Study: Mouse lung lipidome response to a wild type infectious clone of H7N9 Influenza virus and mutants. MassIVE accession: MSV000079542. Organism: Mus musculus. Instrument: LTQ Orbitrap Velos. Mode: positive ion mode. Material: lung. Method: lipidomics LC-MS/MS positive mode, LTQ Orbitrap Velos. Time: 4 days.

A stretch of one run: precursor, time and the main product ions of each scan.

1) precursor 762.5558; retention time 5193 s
183.995 : 41 | 184.973 : 2 | 577.708 : 2 | 607.374 : 8 | 663.491 : 100 | 702.612 : 3 | 704.726 : 2 | 744.674 : 10 | 745.711 : 4

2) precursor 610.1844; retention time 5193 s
100.112 : 3 | 149.045 : 16 | 167.055 : 4 | 221.084 : 26 | 225.043 : 2 | 239.095 : 13 | 267.000 : 3 | 281.051 : 14 | 283.264 : 9 | 285.010 : 30
299.062 : 20 | 344.977 : 5 | 355.070 : 100 | 400.985 : 11 | 415.037 : 9 | 418.995 : 6

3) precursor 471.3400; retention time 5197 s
123.138 : 11 | 197.095 : 14 | 211.095 : 11 | 223.114 : 11 | 237.136 : 21 | 265.262 : 11 | 267.133 : 24 | 270.313 : 31 | 271.249 : 41 | 281.242 : 25
283.206 : 31 | 309.303 : 14 | 311.137 : 20 | 323.220 : 10 | 325.154 : 11 | 330.303 : 21 | 331.341 : 16 | 339.253 : 28 | 341.191 : 22 | 355.278 : 17
361.177 : 11 | 383.254 : 24 | 397.296 : 21 | 411.335 : 35 | 413.319 : 26 | 435.393 : 12 | 453.333 : 100 | 454.416 : 31

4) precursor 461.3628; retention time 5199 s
100.112 : 12 | 101.116 : 3 | 109.101 : 3 | 137.057 : 5 | 149.024 : 100 | 167.034 : 3 | 181.084 : 4 | 183.063 : 3 | 195.099 : 4 | 255.121 : 11
266.259 : 2 | 269.135 : 5 | 329.157 : 5 | 331.108 : 4 | 387.172 : 7 | 389.253 : 3 | 405.221 : 3 | 458.299 : 2 | 458.729 : 3

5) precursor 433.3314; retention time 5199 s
98.984 : 100 | 149.023 : 39 | 208.953 : 11 | 210.950 : 14

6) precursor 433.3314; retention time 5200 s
85.113 : 25 | 123.020 : 2 | 127.051 : 61 | 141.044 : 63 | 148.954 : 17 | 167.063 : 3 | 208.942 : 5 | 210.943 : 9 | 239.038 : 2 | 275.041 : 95
289.054 : 100 | 293.101 : 26 | 307.150 : 25 | 318.909 : 8 | 320.873 : 54 | 321.812 : 4 | 322.879 : 42 | 323.899 : 3 | 345.115 : 3 | 373.170 : 5
375.184 : 4 | 414.399 : 5 | 415.319 : 26 | 416.251 : 7 | 433.336 : 16

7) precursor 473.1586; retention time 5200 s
100.112 : 4 | 103.076 : 18 | 116.968 : 18 | 123.042 : 8 | 137.057 : 6 | 167.154 : 6 | 181.083 : 8 | 195.036 : 100 | 195.099 : 5 | 197.079 : 4
209.078 : 7 | 211.094 : 4 | 217.018 : 5 | 237.083 : 37 | 237.112 : 3 | 251.126 : 4 | 253.141 : 5 | 255.120 : 10 | 267.120 : 8 | 281.137 : 5
296.942 : 14 | 313.160 : 6 | 325.161 : 7 | 341.156 : 6 | 361.158 : 13 | 399.197 : 4 | 417.219 : 21 | 473.165 : 3

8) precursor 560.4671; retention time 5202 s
181.123 : 5 | 195.095 : 5 | 197.041 : 5 | 210.141 : 5 | 254.153 : 5 | 256.095 : 7 | 298.228 : 7 | 314.047 : 9 | 327.178 : 5 | 337.146 : 5
429.377 : 8 | 430.312 : 8 | 448.161 : 5 | 461.387 : 59 | 472.500 : 9 | 473.323 : 5 | 486.245 : 11 | 488.935 : 9 | 500.530 : 16 | 501.537 : 5
502.396 : 11 | 517.263 : 7 | 525.476 : 7 | 528.452 : 5 | 542.483 : 82 | 543.405 : 53 | 551.069 : 5 | 560.463 : 100

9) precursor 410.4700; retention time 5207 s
100.069 : 6 | 123.039 : 6 | 216.975 : 100 | 218.069 : 5 | 237.101 : 7 | 279.217 : 5 | 297.104 : 6 | 311.240 : 9 | 323.134 : 6 | 325.279 : 5
336.250 : 7 | 337.283 : 7 | 349.217 : 6 | 350.269 : 21 | 351.300 : 12 | 352.282 : 10 | 365.266 : 5 | 368.168 : 6 | 369.218 : 9 | 374.349 : 10
375.170 : 7 | 392.317 : 85 | 393.259 : 58

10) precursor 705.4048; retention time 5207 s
165.958 : 4 | 181.084 : 10 | 184.073 : 77 | 185.076 : 9 | 195.098 : 7 | 259.065 : 100 | 327.082 : 7 | 345.313 : 4 | 375.257 : 4 | 453.221 : 10
469.330 : 28 | 512.892 : 7 | 531.148 : 4 | 579.364 : 15 | 617.452 : 5

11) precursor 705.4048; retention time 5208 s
184.055 : 7 | 259.059 : 53 | 425.370 : 2 | 469.379 : 100 | 513.374 : 2 | 575.541 : 3 | 579.489 : 12 | 587.714 : 2 | 617.403 : 7 | 631.485 : 4
645.619 : 7 | 647.472 : 5 | 673.569 : 2 | 686.819 : 6 | 687.607 : 20 | 688.676 : 4

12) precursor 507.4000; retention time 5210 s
237.071 : 4 | 253.194 : 4 | 271.213 : 3 | 279.204 : 3 | 335.365 : 6 | 389.414 : 5 | 391.295 : 5 | 393.306 : 6 | 395.223 : 6 | 403.342 : 4
407.297 : 6 | 419.365 : 7 | 425.344 : 4 | 433.397 : 7 | 445.516 : 6 | 446.461 : 4 | 447.402 : 24 | 448.305 : 5 | 449.264 : 10 | 450.058 : 22
451.386 : 3 | 461.393 : 14 | 462.447 : 60 | 463.444 : 6 | 465.335 : 4 | 471.516 : 10 | 489.445 : 100 | 490.373 : 20

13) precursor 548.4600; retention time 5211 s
293.206 : 6 | 305.252 : 7 | 306.250 : 16 | 328.900 : 5 | 341.368 : 6 | 379.193 : 6 | 386.263 : 6 | 403.334 : 5 | 417.338 : 7 | 418.375 : 18
436.431 : 5 | 448.448 : 5 | 449.415 : 43 | 460.415 : 9 | 462.654 : 5 | 471.221 : 8 | 475.513 : 10 | 487.825 : 8 | 488.435 : 16 | 489.450 : 13
490.445 : 23 | 491.468 : 6 | 503.534 : 5 | 506.509 : 8 | 512.307 : 9 | 513.431 : 11 | 530.444 : 100 | 531.496 : 68

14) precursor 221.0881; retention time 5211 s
90.952 : 2 | 102.953 : 5 | 104.968 : 11 | 116.968 : 8 | 118.984 : 94 | 132.999 : 5 | 136.995 : 2 | 160.927 : 3 | 161.031 : 56 | 179.041 : 20
221.088 : 100

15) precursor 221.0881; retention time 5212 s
105.103 : 3 | 109.118 : 4 | 119.001 : 4 | 123.072 : 4 | 125.931 : 3 | 133.166 : 6 | 135.175 : 5 | 137.160 : 8 | 139.138 : 3 | 147.096 : 2
149.137 : 2 | 161.037 : 44 | 163.159 : 20 | 167.080 : 3 | 175.220 : 19 | 177.226 : 7 | 178.195 : 2 | 179.177 : 20 | 180.027 : 6 | 186.204 : 2
193.132 : 12 | 203.105 : 100 | 204.090 : 16

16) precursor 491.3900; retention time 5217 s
211.169 : 7 | 319.285 : 5 | 321.277 : 5 | 329.229 : 5 | 333.295 : 5 | 361.428 : 11 | 377.425 : 4 | 389.377 : 6 | 391.329 : 7 | 392.376 : 8
403.287 : 16 | 406.159 : 4 | 407.286 : 5 | 417.370 : 8 | 429.366 : 5 | 431.278 : 24 | 432.273 : 8 | 433.380 : 22 | 435.332 : 16 | 445.448 : 9
446.437 : 4 | 447.427 : 7 | 449.402 : 6 | 450.048 : 8 | 455.459 : 12 | 473.435 : 100 | 474.572 : 26 | 482.888 : 12

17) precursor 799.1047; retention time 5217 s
132.175 : 6 | 146.982 : 31 | 164.007 : 7 | 168.075 : 7 | 184.073 : 100 | 202.043 : 5 | 203.007 : 6 | 231.282 : 6 | 235.129 : 6 | 295.878 : 6
314.031 : 6 | 314.928 : 12 | 326.252 : 7 | 428.065 : 9 | 428.466 : 6 | 429.065 : 34 | 431.859 : 7 | 433.941 : 6 | 449.801 : 6 | 454.148 : 6
593.591 : 7 | 645.446 : 7 | 739.558 : 23 | 789.356 : 6

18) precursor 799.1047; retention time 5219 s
183.996 : 7 | 411.255 : 8 | 429.116 : 7 | 477.481 : 4 | 557.167 : 7 | 587.332 : 4 | 605.209 : 17 | 627.617 : 4 | 655.641 : 4 | 657.644 : 6
668.941 : 5 | 675.554 : 5 | 681.539 : 4 | 683.684 : 4 | 711.827 : 6 | 714.296 : 4 | 723.331 : 4 | 725.651 : 7 | 737.713 : 5 | 739.035 : 15
739.676 : 100 | 740.699 : 38 | 741.705 : 12 | 755.658 : 17 | 763.711 : 4 | 780.738 : 33 | 781.688 : 50 | 782.801 : 6

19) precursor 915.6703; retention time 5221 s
469.344 : 100 | 470.157 : 3 | 830.720 : 3 | 855.810 : 6 | 857.143 : 4 | 896.952 : 4 | 897.815 : 11 | 898.755 : 2

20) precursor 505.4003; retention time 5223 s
123.109 : 4 | 281.131 : 6 | 283.161 : 5 | 291.220 : 4 | 329.154 : 5 | 331.280 : 3 | 349.218 : 4 | 357.152 : 4 | 391.345 : 7 | 405.277 : 5
415.459 : 4 | 417.288 : 11 | 418.239 : 5 | 419.995 : 4 | 423.446 : 4 | 424.339 : 4 | 431.306 : 8 | 443.361 : 10 | 445.338 : 34 | 447.147 : 29
448.124 : 9 | 461.431 : 4 | 462.311 : 4 | 469.538 : 19 | 487.442 : 100 | 488.422 : 12 | 489.207 : 4 | 497.065 : 12

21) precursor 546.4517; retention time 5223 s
288.966 : 3 | 374.426 : 2 | 430.776 : 2 | 446.460 : 8 | 447.359 : 100 | 448.241 : 3 | 486.224 : 5 | 487.284 : 4 | 488.322 : 3 | 510.585 : 3
527.795 : 4 | 528.512 : 22 | 529.413 : 42

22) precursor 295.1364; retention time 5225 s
109.060 : 3 | 123.062 : 5 | 137.128 : 8 | 151.141 : 2 | 153.090 : 4 | 157.090 : 5 | 159.143 : 3 | 167.096 : 2 | 177.085 : 4 | 179.152 : 5
181.115 : 5 | 183.102 : 5 | 195.091 : 3 | 199.179 : 3 | 207.180 : 6 | 209.157 : 2 | 211.188 : 3 | 221.107 : 5 | 235.117 : 12 | 237.027 : 100
238.187 : 3 | 239.198 : 3 | 249.257 : 6 | 253.231 : 5 | 259.184 : 12 | 267.205 : 6 | 277.128 : 88 | 278.200 : 6

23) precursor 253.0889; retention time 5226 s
123.116 : 6 | 137.176 : 2 | 151.149 : 3 | 165.148 : 4 | 168.973 : 7 | 175.079 : 4 | 177.174 : 4 | 179.059 : 5 | 181.220 : 3 | 192.988 : 13
195.002 : 23 | 197.118 : 3 | 207.182 : 8 | 210.973 : 100 | 217.127 : 13 | 225.228 : 3 | 235.140 : 62 | 236.072 : 4

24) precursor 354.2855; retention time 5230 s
103.033 : 100 | 175.036 : 70 | 336.358 : 7 | 337.234 : 32

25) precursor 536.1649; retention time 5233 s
100.112 : 4 | 147.066 : 3 | 149.045 : 66 | 167.056 : 15 | 221.085 : 12 | 223.064 : 9 | 225.043 : 9 | 239.095 : 6 | 261.905 : 3 | 281.051 : 76
283.030 : 3 | 299.062 : 100 | 320.920 : 2 | 326.966 : 8 | 341.018 : 8 | 344.977 : 35 | 355.071 : 2 | 358.845 : 4 | 359.028 : 12 | 415.037 : 17
417.858 : 13 | 476.870 : 3

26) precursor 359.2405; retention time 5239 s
123.099 : 11 | 125.142 : 7 | 137.061 : 17 | 163.184 : 10 | 179.154 : 11 | 194.948 : 9 | 197.047 : 14 | 205.225 : 8 | 211.119 : 14 | 213.097 : 7
229.140 : 7 | 237.153 : 11 | 255.265 : 14 | 256.259 : 7 | 271.200 : 23 | 275.258 : 9 | 283.282 : 7 | 285.170 : 40 | 299.201 : 35 | 301.275 : 21
311.238 : 10 | 313.270 : 8 | 314.264 : 7 | 315.179 : 18 | 317.091 : 30 | 323.205 : 8 | 341.242 : 100 | 342.257 : 70

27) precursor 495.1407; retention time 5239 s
259.065 : 100 | 327.078 : 3 | 383.141 : 12 | 439.204 : 24

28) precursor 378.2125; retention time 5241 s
97.111 : 23 | 99.099 : 17 | 111.059 : 8 | 113.132 : 11 | 115.069 : 15 | 123.107 : 20 | 139.076 : 8 | 141.091 : 13 | 157.065 : 8 | 185.067 : 8
194.142 : 7 | 195.216 : 12 | 248.111 : 12 | 261.154 : 8 | 289.260 : 9 | 290.310 : 7 | 291.261 : 12 | 293.161 : 7 | 315.290 : 16 | 318.359 : 37
319.212 : 41 | 320.148 : 26 | 321.238 : 16 | 333.319 : 11 | 336.230 : 14 | 343.248 : 18 | 360.289 : 100 | 361.179 : 66

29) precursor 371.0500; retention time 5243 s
111.083 : 3 | 128.982 : 29 | 146.988 : 28 | 194.991 : 16 | 197.193 : 4 | 231.270 : 4 | 237.095 : 5 | 239.095 : 4 | 241.118 : 36 | 253.121 : 4
255.145 : 10 | 259.165 : 86 | 268.238 : 11 | 269.023 : 6 | 283.163 : 9 | 294.973 : 11 | 297.211 : 4 | 310.351 : 7 | 311.187 : 22 | 312.221 : 4
313.062 : 7 | 325.215 : 5 | 329.010 : 100 | 329.798 : 4 | 352.309 : 17 | 353.158 : 52 | 354.178 : 10 | 355.065 : 59

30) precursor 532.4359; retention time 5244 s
237.244 : 3 | 255.116 : 4 | 277.275 : 4 | 326.177 : 4 | 337.249 : 3 | 345.228 : 4 | 402.282 : 5 | 415.264 : 3 | 418.504 : 4 | 432.731 : 4
433.389 : 26 | 445.314 : 4 | 447.326 : 5 | 455.132 : 3 | 458.353 : 4 | 469.316 : 4 | 471.139 : 3 | 472.352 : 11 | 473.232 : 5 | 474.326 : 11
475.364 : 5 | 487.500 : 3 | 490.668 : 3 | 496.291 : 6 | 497.432 : 4 | 502.497 : 3 | 514.435 : 50 | 515.430 : 100
